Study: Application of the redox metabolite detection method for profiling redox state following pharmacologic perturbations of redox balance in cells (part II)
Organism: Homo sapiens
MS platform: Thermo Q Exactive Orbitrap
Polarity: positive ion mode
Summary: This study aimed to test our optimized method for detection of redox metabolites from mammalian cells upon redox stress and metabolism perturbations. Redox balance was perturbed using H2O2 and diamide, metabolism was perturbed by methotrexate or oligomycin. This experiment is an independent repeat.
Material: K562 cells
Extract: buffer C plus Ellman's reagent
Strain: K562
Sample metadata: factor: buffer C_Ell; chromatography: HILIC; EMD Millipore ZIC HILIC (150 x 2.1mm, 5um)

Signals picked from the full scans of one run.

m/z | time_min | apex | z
656.096 | 10.12 | 5.4e5 | -
343.112 | 10.12 | 5.4e5 | -
90.055 | 10.12 | 5.4e5 | -
194.032 | 10.12 | 4.9e5 | -
606.144 | 10.12 | 4.2e5 | -
290.020 | 10.12 | 3.6e5 | -
325.101 | 10.12 | 3.3e5 | -
405.068 | 10.12 | 3.2e5 | -
867.130 | 10.12 | 2.6e5 | -
86.096 | 10.12 | 2.4e5 | -
184.095 | 10.12 | 2.1e5 | -
123.979 | 10.12 | 1.8e5 | -
90.091 | 10.12 | 1.7e5 | -
367.113 | 10.12 | 1.5e5 | -
315.058 | 10.12 | 1.4e5 | -
115.095 | 10.12 | 1.3e5 | -
104.135 | 10.12 | 1.1e5 | -
275.038 | 10.12 | 1.1e5 | -
610.182 | 10.12 | 1.1e5 | -
129.018 | 10.12 | 1.1e5 | -
550.105 | 10.12 | 8.5e4 | -
359.095 | 10.12 | 8.1e4 | -
405.009 | 10.16 | 1.1e6 | 1
234.024 | 10.16 | 8.4e5 | -
423.130 | 10.16 | 7.6e5 | -
616.044 | 10.16 | 7.6e5 | 1
415.122 | 10.16 | 5.4e5 | -
331.001 | 10.16 | 4.8e5 | -
195.017 | 10.16 | 4.0e5 | -
625.114 | 10.16 | 3.4e5 | -
257.042 | 10.16 | 3.0e5 | -
428.179 | 10.16 | 2.8e5 | -
325.042 | 10.16 | 2.6e5 | -
757.086 | 10.16 | 2.6e5 | -
112.050 | 10.16 | 2.5e5 | -
367.077 | 10.16 | 2.5e5 | -
536.165 | 10.16 | 2.2e5 | -
300.084 | 10.16 | 2.2e5 | -
456.148 | 10.16 | 2.2e5 | -
183.734 | 10.16 | 1.6e5 | -
184.415 | 10.16 | 1.3e5 | -
113.107 | 10.16 | 1.3e5 | -
136.048 | 10.16 | 8.6e4 | -
324.058 | 10.20 | 1.1e6 | 1
422.035 | 10.20 | 7.3e5 | 1
205.082 | 10.20 | 7.2e5 | -
144.065 | 10.20 | 6.8e5 | -
166.071 | 10.20 | 4.7e5 | -
168.065 | 10.20 | 4.6e5 | -
841.104 | 10.20 | 4.2e5 | 1
104.103 | 10.20 | 2.7e5 | -
791.153 | 10.20 | 2.4e5 | -
105.104 | 10.20 | 2.3e5 | -
292.102 | 10.20 | 2.3e5 | -
572.067 | 10.20 | 2.3e5 | -
177.127 | 10.20 | 2.2e5 | -
79.021 | 10.20 | 2.1e5 | -
826.188 | 10.20 | 1.9e5 | -
158.154 | 10.20 | 1.8e5 | -
102.128 | 10.20 | 1.7e5 | -
760.583 | 10.20 | 1.6e5 | -
125.090 | 10.20 | 1.4e5 | -
264.054 | 10.20 | 1.1e5 | -
239.031 | 10.23 | 4.5e5 | -
171.005 | 10.23 | 4.1e5 | -
184.141 | 10.23 | 2.7e5 | -
126.055 | 10.23 | 2.5e5 | -
274.091 | 10.23 | 2.1e5 | -
175.082 | 10.23 | 2.1e5 | -
235.169 | 10.23 | 1.2e5 | -
360.149 | 10.27 | 4.9e5 | -
260.052 | 10.27 | 4.1e5 | -
262.038 | 10.27 | 2.5e5 | -
176.066 | 10.27 | 1.3e5 | -
214.969 | 10.27 | 9.1e4 | -
198.128 | 10.27 | 8.0e4 | -
146.980 | 10.30 | 1.7e5 | -
376.052 | 10.30 | 1.3e5 | -
132.121 | 10.30 | 1.0e5 | -
813.134 | 10.30 | 9.6e4 | -
448.363 | 10.30 | 7.6e4 | -
388.181 | 10.30 | 6.7e4 | -
357.282 | 10.30 | 6.2e4 | -
664.460 | 10.30 | 5.9e4 | -
868.136 | 10.34 | 2.4e5 | -
652.052 | 10.34 | 2.3e5 | -
191.066 | 10.34 | 2.2e5 | -
139.123 | 10.34 | 1.4e5 | -
340.027 | 10.34 | 1.0e5 | -
285.200 | 10.34 | 9.8e4 | -
283.122 | 10.34 | 8.8e4 | -
464.373 | 10.34 | 8.1e4 | -
72.081 | 10.34 | 7.5e4 | -
286.103 | 10.34 | 7.2e4 | -
83.060 | 10.34 | 6.8e4 | -
131.162 | 10.34 | 6.7e4 | -
167.107 | 10.34 | 6.3e4 | -
144.048 | 10.38 | 1.2e6 | -
231.097 | 10.38 | 1.1e6 | 1
255.064 | 10.38 | 7.4e5 | -
